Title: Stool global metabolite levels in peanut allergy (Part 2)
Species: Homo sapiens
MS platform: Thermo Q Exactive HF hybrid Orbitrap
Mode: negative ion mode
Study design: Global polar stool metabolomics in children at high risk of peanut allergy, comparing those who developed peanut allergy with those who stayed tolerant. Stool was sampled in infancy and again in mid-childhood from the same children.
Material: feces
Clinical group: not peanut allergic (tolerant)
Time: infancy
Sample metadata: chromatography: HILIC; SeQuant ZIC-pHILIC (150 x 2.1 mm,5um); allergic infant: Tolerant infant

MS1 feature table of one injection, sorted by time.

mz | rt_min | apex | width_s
96.9763 | 22.61 | 3.9e4 | 26
94.9919 | 22.63 | 2.1e5 | 88
93.0179 | 22.65 | 4.2e4 | 13
262.9074 | 22.69 | 6.4e4 | 287
328.8791 | 22.71 | 7.8e4 | 336
89.0384 | 22.71 | 7.0e4 | 17
91.0387 | 22.71 | 6.1e4 | 7
101.0234 | 22.73 | 5.6e4 | 61
121.0287 | 22.76 | 1.7e5 | 40
88.0394 | 22.76 | 1.0e5 | 73
394.8507 | 22.76 | 7.0e4 | 327
105.9351 | 22.76 | 4.0e4 | 26
115.0756 | 22.78 | 1.2e5 | 103
122.9668 | 22.86 | 2.0e5 | 65
117.0186 | 22.86 | 4.4e4 | 23
76.9689 | 22.86 | 4.1e4 | 239
80.0107 | 22.93 | 4.9e4 | 72
91.0388 | 23.01 | 7.5e4 | 19
89.0383 | 23.01 | 6.9e4 | 13
89.0079 | 23.06 | 6.5e4 | 30
156.9425 | 23.10 | 2.5e5 | 459
91.0389 | 23.19 | 6.5e4 | 42
87.0077 | 23.19 | 6.2e4 | 180
93.0179 | 23.19 | 3.9e4 | 9
116.9277 | 23.21 | 4.6e4 | 15
96.9764 | 23.23 | 4.2e4 | 44
122.9667 | 23.27 | 1.8e5 | 12
89.0382 | 23.35 | 5.3e4 | 10
89.0082 | 23.41 | 6.9e4 | 19
308.8828 | 23.41 | 4.2e4 | 231
105.9349 | 23.43 | 4.8e4 | 16
89.0388 | 23.45 | 6.2e4 | 7
101.0234 | 23.45 | 5.1e4 | 22
89.0084 | 23.50 | 6.7e4 | 7
89.0382 | 23.54 | 6.1e4 | 8
93.0179 | 23.54 | 4.7e4 | 24
222.9146 | 23.61 | 1.5e5 | 331
116.0708 | 23.61 | 1.4e5 | 64
121.0287 | 23.61 | 1.4e5 | 67
105.9350 | 23.61 | 3.9e4 | 11
